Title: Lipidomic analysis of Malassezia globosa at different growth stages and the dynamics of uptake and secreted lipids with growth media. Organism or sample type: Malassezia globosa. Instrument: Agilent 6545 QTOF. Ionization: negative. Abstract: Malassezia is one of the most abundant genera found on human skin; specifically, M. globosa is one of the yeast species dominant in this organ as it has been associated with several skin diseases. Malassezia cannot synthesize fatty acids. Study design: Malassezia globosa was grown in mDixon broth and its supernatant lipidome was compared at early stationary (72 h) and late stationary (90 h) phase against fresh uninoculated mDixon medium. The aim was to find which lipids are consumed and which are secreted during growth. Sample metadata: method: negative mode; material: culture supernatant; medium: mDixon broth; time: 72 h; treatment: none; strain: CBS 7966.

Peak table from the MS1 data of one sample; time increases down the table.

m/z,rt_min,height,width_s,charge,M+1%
255.234,23.93,9.7e2,2,-,-
118.996,23.93,9.1e2,5,-,-
542.320,23.94,1.0e3,19,-,-
414.328,23.95,1.0e3,4,-,-
335.013,23.96,1.1e3,7,-,-
415.323,23.97,2.3e3,4,-,-
756.629,23.97,1.2e3,15,-,-
559.319,23.97,1.0e3,8,-,-
265.149,23.97,1.3e3,8,-,-
529.323,23.98,9.5e2,10,-,-
412.313,23.98,1.2e3,21,-,-
754.628,23.98,1.0e3,7,-,-
112.007,23.99,1.5e3,2,-,-
557.370,23.99,1.1e3,3,-,-
414.311,23.99,1.3e3,2,-,-
255.233,23.99,1.1e3,6,-,-
1027.872,23.99,9.3e2,4,-,-
326.188,24.00,1.3e3,6,-,-
501.308,24.06,1.3e3,17,-,-
284.269,24.06,9.1e2,18,-,-
503.304,24.08,9.4e2,12,-,-
755.625,24.08,2.4e3,17,-,-
177.001,24.09,9.7e2,5,-,-
462.323,24.09,1.0e3,3,-,-
514.325,24.10,2.1e3,16,-,-
558.316,24.10,1.2e3,8,-,-
531.319,24.11,1.7e3,15,1,54
721.455,24.11,9.2e2,8,-,-
783.565,24.11,1.0e3,33,-,-
475.317,24.12,9.5e2,8,-,-
143.901,24.12,2.2e3,5,-,-
559.315,24.12,1.1e3,8,-,-
573.310,24.12,1.1e3,12,-,-
490.318,24.12,9.5e2,5,-,-
755.533,24.13,9.2e2,14,1,48
769.622,24.13,1.7e3,15,-,-
572.312,24.13,9.7e2,16,-,-
340.204,24.14,1.2e3,19,-,-
473.364,24.14,9.2e2,3,-,-
503.321,24.15,9.6e2,5,-,-
587.360,24.15,9.4e2,5,-,-
431.302,24.16,1.1e3,6,-,-
118.997,24.16,9.5e2,11,-,-
104.021,24.17,2.1e3,5,-,-
1824.431,24.17,1.8e3,13,-,-
509.318,24.17,2.4e3,10,-,-
147.009,24.17,1.9e3,10,-,-
275.057,24.17,1.8e3,8,-,-
1530.354,24.17,1.1e3,6,1,60
1675.393,24.17,1.1e3,8,1,133
1890.419,24.17,9.5e2,4,1,84
1827.430,24.18,1.9e3,26,-,-
165.001,24.18,1.6e3,6,-,-
289.109,24.18,1.4e3,4,-,-
1603.373,24.18,1.2e3,32,-,-
246.064,24.18,1.2e3,5,-,-
276.058,24.18,1.2e3,7,-,-
202.002,24.18,1.1e3,8,-,-
277.054,24.18,1.9e3,3,-,-
415.308,24.18,1.8e3,3,-,-
220.053,24.18,1.4e3,3,-,-
305.104,24.18,1.4e3,5,-,-
172.065,24.18,1.1e3,6,-,-
403.106,24.18,1.1e3,3,-,-
200.059,24.18,1.0e3,9,-,-
1943.458,24.18,9.8e2,5,1,88
201.055,24.19,1.9e3,5,-,-
132.013,24.19,1.5e3,6,-,-
272.984,24.19,1.4e3,7,-,-
128.002,24.19,1.2e3,11,-,-
405.099,24.19,1.2e3,2,-,-
129.054,24.19,1.1e3,3,-,-
146.992,24.19,9.5e2,3,-,-
1601.370,24.19,9.1e2,11,-,-
372.068,24.19,1.9e3,5,-,-
313.218,24.19,1.6e3,8,-,-
216.055,24.19,1.5e3,3,-,-
190.004,24.19,1.4e3,5,-,-
261.004,24.19,1.3e3,10,-,-
304.107,24.19,1.1e3,3,-,-
755.534,24.19,1.0e3,13,-,-
317.107,24.19,1.0e3,3,-,-
263.058,24.19,9.1e2,3,-,-
1825.430,24.20,2.1e3,33,-,-
217.053,24.20,1.9e3,5,-,-
607.461,24.20,1.8e3,8,1,41
173.061,24.20,1.7e3,4,-,-
129.021,24.20,1.4e3,6,-,-
404.103,24.20,1.3e3,3,-,-
102.005,24.20,1.2e3,4,-,-
292.055,24.20,1.1e3,4,-,-
260.008,24.20,9.3e2,10,-,-
114.005,24.20,2.0e3,3,-,-
557.349,24.20,9.8e2,5,-,-
218.032,24.21,1.1e3,3,-,-
1826.430,24.22,2.1e3,13,-,-
383.318,24.22,1.2e3,2,-,-
454.291,24.22,1.2e3,7,-,-
1828.429,24.22,1.5e3,12,-,-
274.060,24.22,1.3e3,7,-,-
297.244,24.22,9.8e2,5,-,-
714.626,24.23,1.0e3,8,-,-
428.272,24.23,1.8e3,15,-,-
157.014,24.23,1.8e3,6,-,-
764.602,24.23,1.6e3,11,1,37
510.321,24.24,1.4e3,12,-,-
1529.354,24.24,1.4e3,13,-,-
167.038,24.24,1.1e3,7,-,-
462.332,24.25,1.1e3,12,-,-
487.363,24.25,2.2e3,13,-,-
186.007,24.25,1.9e3,2,-,-
543.318,24.25,1.0e3,6,-,-
430.272,24.26,1.7e3,12,-,-
315.076,24.26,1.1e3,6,-,-
166.041,24.27,1.5e3,3,-,-
255.234,24.27,9.1e2,14,-,-
414.312,24.27,1.7e3,10,-,-
473.367,24.27,1.1e3,8,-,-
557.369,24.28,1.1e3,12,-,-
490.316,24.28,1.0e3,6,-,-
488.365,24.28,9.6e2,13,-,-
399.312,24.28,1.8e3,17,1,41
516.324,24.28,1.3e3,10,-,-
455.288,24.28,1.0e3,7,-,-
543.300,24.28,9.2e2,6,-,-
755.625,24.29,1.7e3,8,-,-
475.315,24.29,1.1e3,8,-,-
659.401,24.30,2.3e3,26,-,-
414.328,24.30,1.2e3,12,-,-
142.925,24.30,9.9e2,5,-,-
461.329,24.30,2.3e3,12,-,-
514.326,24.30,1.9e3,9,-,-
443.318,24.30,1.0e3,8,-,-
429.304,24.31,2.4e3,10,-,-
418.326,24.31,1.9e3,13,-,-
501.323,24.31,9.4e2,5,-,-
399.294,24.32,1.5e3,7,-,-
200.059,24.32,1.3e3,5,-,-
502.364,24.33,1.5e3,11,-,-
501.307,24.33,1.3e3,9,-,-
528.451,24.34,1.3e3,7,-,-
503.321,24.34,1.3e3,11,-,-
756.627,24.34,1.1e3,10,1,60
559.314,24.34,1.0e3,7,-,-
573.310,24.34,1.0e3,9,-,-
260.007,24.34,9.8e2,4,-,-
515.322,24.35,2.4e3,11,-,-
446.319,24.35,2.1e3,4,-,-
517.321,24.35,1.4e3,12,-,-
1053.889,24.35,1.8e3,3,1,89
309.175,24.35,1.0e3,6,-,-
471.334,24.35,1.0e3,10,-,-
257.937,24.35,1.0e3,25,-,-
448.317,24.36,1.1e3,6,-,-
531.318,24.37,1.3e3,8,-,-
769.621,24.37,1.2e3,11,1,62
460.333,24.37,1.6e3,6,-,-
428.307,24.37,1.1e3,10,-,-
430.305,24.37,9.3e2,24,-,-
412.312,24.38,1.3e3,6,-,-
247.062,24.40,1.1e3,6,-,-
169.834,24.40,1.1e3,4,-,-
730.621,24.40,2.4e3,33,-,-
607.460,24.40,1.9e3,7,-,-
200.059,24.40,1.6e3,5,-,-
1602.374,24.40,1.3e3,18,-,-
297.244,24.40,9.3e2,11,-,-
114.005,24.41,2.4e3,2,-,-
173.061,24.41,1.7e3,5,-,-
117.000,24.41,1.4e3,3,-,-
375.108,24.41,1.2e3,5,-,-
263.058,24.41,1.2e3,4,-,-
307.045,24.41,1.0e3,7,-,-
276.058,24.42,2.0e3,4,-,-
305.103,24.42,1.8e3,4,-,-
191.016,24.42,1.7e3,10,-,-
1750.412,24.42,1.6e3,37,-,-
403.107,24.42,9.3e2,5,-,-
217.052,24.42,2.5e3,6,-,-
289.109,24.42,2.1e3,3,-,-
104.001,24.42,1.8e3,2,-,-
317.108,24.42,1.7e3,3,-,-
292.055,24.42,1.4e3,4,-,-
404.102,24.42,1.4e3,4,-,-
174.007,24.42,1.3e3,3,-,-
220.053,24.42,1.3e3,6,-,-
207.010,24.42,1.1e3,5,-,-
543.299,24.42,9.7e2,5,-,-
230.051,24.42,9.6e2,3,-,-
388.163,24.42,9.3e2,2,-,-
157.013,24.43,1.5e3,7,-,-
288.112,24.43,1.2e3,3,-,-
129.054,24.43,1.0e3,5,-,-
190.019,24.43,1.3e3,7,-,-
530.468,24.44,1.7e3,6,-,-
204.018,24.44,1.6e3,4,-,-
1604.374,24.44,1.3e3,32,1,76
304.107,24.44,1.3e3,4,-,-
431.034,24.44,1.1e3,5,-,-
390.106,24.44,9.4e2,4,-,-
275.057,24.44,1.9e3,5,-,-
713.622,24.44,1.8e3,9,-,-
1027.868,24.44,1.2e3,15,-,-
136.891,24.44,1.2e3,3,-,-
132.995,24.44,9.3e2,4,-,-
233.009,24.45,1.8e3,8,-,-
1177.785,24.45,1.3e3,6,-,-
340.205,24.45,1.1e3,6,-,-
545.459,24.46,9.4e2,5,-,-
1679.391,24.47,1.2e3,23,-,-
531.317,24.47,9.8e2,6,-,-
315.197,24.47,9.4e2,11,-,-
530.321,24.47,9.1e2,6,-,-
312.173,24.47,1.1e3,20,-,-
493.340,24.48,1.1e3,16,-,-
430.306,24.48,9.3e2,7,-,-
1752.411,24.48,1.7e3,32,-,-
203.001,24.49,1.2e3,3,-,-
1954.984,24.49,1.0e3,52,-,-
223.044,24.49,9.6e2,7,-,-
472.316,24.49,2.3e3,8,-,-
445.087,24.49,1.3e3,2,-,-
515.322,24.50,2.1e3,7,-,-
1751.411,24.50,1.6e3,32,-,-
170.832,24.50,1.0e3,3,-,-
462.314,24.50,9.1e2,5,-,-
132.867,24.51,1.9e3,5,-,-
444.321,24.51,1.6e3,8,-,-
414.309,24.51,1.4e3,6,-,-
514.325,24.51,1.2e3,7,-,-
531.322,24.51,1.0e3,2,-,-
142.924,24.51,9.8e2,8,-,-
143.901,24.52,2.3e3,7,-,-
543.444,24.52,1.1e3,8,-,-
407.285,24.52,9.1e2,18,-,-
503.321,24.52,1.0e3,7,-,-
1749.411,24.52,9.4e2,35,-,-
413.309,24.53,2.1e3,7,-,-
1753.410,24.53,1.5e3,33,1,65
516.325,24.53,1.3e3,7,-,-
755.624,24.53,1.1e3,6,-,-
1528.355,24.53,9.9e2,15,-,-
443.301,24.53,9.5e2,7,-,-
461.312,24.53,2.4e3,8,-,-
487.363,24.53,2.2e3,7,1,34
485.318,24.53,1.8e3,6,-,-
414.313,24.53,1.3e3,4,-,-
428.307,24.53,1.1e3,7,-,-
431.301,24.54,9.5e2,5,-,-
527.449,24.54,2.5e3,7,-,-
241.058,24.54,2.0e3,15,-,-
953.664,24.54,1.3e3,17,-,-
123.011,24.54,1.0e3,3,-,-
146.991,24.55,1.1e3,5,-,-
375.108,24.55,1.2e3,3,-,-
203.016,24.56,1.2e3,7,-,-
374.110,24.57,1.5e3,2,-,-
404.102,24.57,1.3e3,5,-,-
146.013,24.57,1.3e3,5,-,-
317.107,24.57,1.3e3,4,-,-
289.109,24.57,1.8e3,3,-,-
172.064,24.57,1.7e3,4,-,-
202.999,24.57,1.7e3,14,-,-
173.061,24.57,1.7e3,5,-,-
390.106,24.57,1.0e3,7,-,-
405.100,24.57,9.5e2,4,-,-
303.055,24.58,2.2e3,4,-,-
264.055,24.58,2.1e3,4,-,-
190.004,24.58,1.7e3,6,-,-
305.104,24.58,1.7e3,3,-,-
304.107,24.58,1.4e3,2,-,-
202.002,24.58,1.3e3,2,-,-
231.047,24.58,1.1e3,11,-,-
247.062,24.58,9.3e2,3,-,-
274.060,24.59,1.7e3,5,-,-
288.112,24.59,1.4e3,4,-,-
216.054,24.59,1.3e3,7,-,-
155.017,24.59,9.8e2,2,-,-
115.020,24.59,9.3e2,2,-,-
118.996,24.59,1.1e3,10,-,-
954.667,24.60,1.3e3,10,-,-
265.148,24.60,1.2e3,17,-,-
567.381,24.61,1.7e3,18,-,-
1828.428,24.62,1.1e3,12,-,-
203.019,24.62,1.1e3,3,-,-
164.005,24.62,9.4e2,4,-,-
461.331,24.62,2.0e3,5,-,-
372.067,24.62,1.8e3,11,-,-
373.064,24.62,1.3e3,7,-,-
551.256,24.62,1.1e3,16,-,-
337.206,24.63,2.4e3,32,-,-
166.042,24.63,1.7e3,9,-,-
116.928,24.63,1.5e3,5,-,-
218.928,24.63,1.4e3,5,-,-
713.577,24.63,1.1e3,18,-,-
455.290,24.63,1.3e3,2,-,-
1454.338,24.63,1.1e3,4,-,-
531.318,24.63,9.3e2,3,-,-
485.317,24.64,1.1e3,5,-,-
1679.390,24.64,1.1e3,11,-,-
475.314,24.64,1.0e3,4,-,-
189.022,24.64,1.0e3,16,-,-
501.307,24.64,9.2e2,4,-,-
501.362,24.64,2.1e3,5,-,-
414.310,24.64,1.2e3,3,-,-
414.328,24.65,1.1e3,3,-,-
516.325,24.65,1.0e3,6,-,-
172.830,24.65,9.4e2,3,-,-
1823.432,24.67,1.0e3,19,-,-
477.237,24.67,9.5e2,10,-,-
200.059,24.68,1.7e3,3,-,-
167.038,24.68,1.2e3,11,-,-
201.056,24.68,2.1e3,4,-,-
304.107,24.68,1.7e3,2,-,-
306.049,24.68,9.8e2,2,-,-
113.003,24.69,2.2e3,10,-,-
403.106,24.69,1.1e3,3,-,-
444.354,24.69,9.6e2,21,-,-
288.112,24.69,1.2e3,3,-,-
263.058,24.69,1.0e3,16,-,-
190.004,24.70,1.9e3,4,-,-
191.016,24.70,1.7e3,15,-,-
146.991,24.70,1.2e3,10,-,-
725.644,24.70,1.8e3,33,-,-
381.233,24.70,1.6e3,5,-,-
709.648,24.70,1.0e3,10,-,-
315.077,24.71,1.5e3,7,-,-
292.056,24.71,1.4e3,4,-,-
472.385,24.72,1.2e3,3,-,-
414.329,24.73,1.0e3,4,-,-
134.865,24.74,2.0e3,13,-,-
747.618,24.74,1.4e3,20,-,-
701.586,24.74,1.2e3,13,1,38
335.013,24.74,9.9e2,5,-,-
425.259,24.74,9.5e2,7,-,-
444.323,24.74,9.2e2,5,-,-
242.177,24.75,1.7e3,14,-,-
457.323,24.75,9.8e2,2,-,-
475.315,24.75,9.6e2,3,-,-
225.026,24.75,2.1e3,20,-,-
495.301,24.75,9.6e2,7,-,-
294.183,24.76,1.4e3,2,-,-
139.007,24.76,2.3e3,14,-,-
201.055,24.77,1.7e3,5,-,-
289.109,24.77,1.6e3,4,-,-
175.004,24.78,1.6e3,15,-,-
305.103,24.78,2.0e3,2,-,-
147.064,24.78,1.5e3,2,-,-
404.102,24.78,1.2e3,3,-,-
173.061,24.79,1.7e3,4,-,-
307.045,24.79,9.3e2,3,-,-
156.013,24.79,1.4e3,2,-,-
165.001,24.80,1.9e3,11,-,-
132.013,24.80,1.6e3,5,-,-
163.003,24.81,1.4e3,7,-,-
160.010,24.81,1.0e3,3,-,-
174.061,24.81,9.8e2,3,-,-
297.154,24.81,9.3e2,11,-,-
458.319,24.82,1.1e3,4,-,-
726.647,24.83,1.0e3,7,-,-
203.002,24.83,1.0e3,3,-,-
515.323,24.83,9.9e2,2,-,-
143.901,24.83,1.1e3,2,-,-
458.304,24.83,9.5e2,6,-,-
216.055,24.84,1.6e3,3,-,-
123.012,24.84,9.3e2,2,-,-
204.017,24.84,1.7e3,20,-,-
128.998,24.85,1.7e3,5,-,-
104.021,24.85,2.1e3,5,-,-
203.016,24.85,1.0e3,21,-,-
471.382,24.86,2.0e3,52,-,-
288.112,24.86,9.9e2,2,-,-
260.007,24.86,9.3e2,12,-,-
318.104,24.87,1.9e3,5,-,-
246.065,24.88,9.1e2,5,-,-
157.013,24.88,1.6e3,7,-,-
449.295,24.88,1.1e3,3,-,-
415.318,24.89,1.7e3,30,-,-
454.290,24.90,2.0e3,2,-,-
399.312,24.90,1.0e3,2,-,-
472.385,24.90,9.8e2,3,-,-
133.010,24.91,2.3e3,12,-,-
239.095,24.94,9.5e2,1,-,-
162.007,24.95,1.2e3,2,-,-
251.056,24.95,1.1e3,3,-,-
271.987,24.95,9.8e2,3,-,-
147.009,24.96,1.9e3,7,-,-
161.007,24.98,1.1e3,4,-,-
276.058,24.98,2.3e3,8,-,-
292.054,24.98,1.5e3,3,-,-
305.104,24.99,1.7e3,3,-,-
117.000,24.99,1.6e3,4,-,-
132.996,24.99,1.1e3,3,-,-
357.986,24.99,9.4e2,4,-,-
169.834,25.01,1.1e3,2,-,-
128.002,25.05,2.0e3,3,-,-
1647.985,25.07,1.1e3,8,-,-
129.004,25.09,1.1e3,6,-,-
220.053,25.10,1.4e3,4,-,-
260.007,25.11,1.0e3,1,-,-
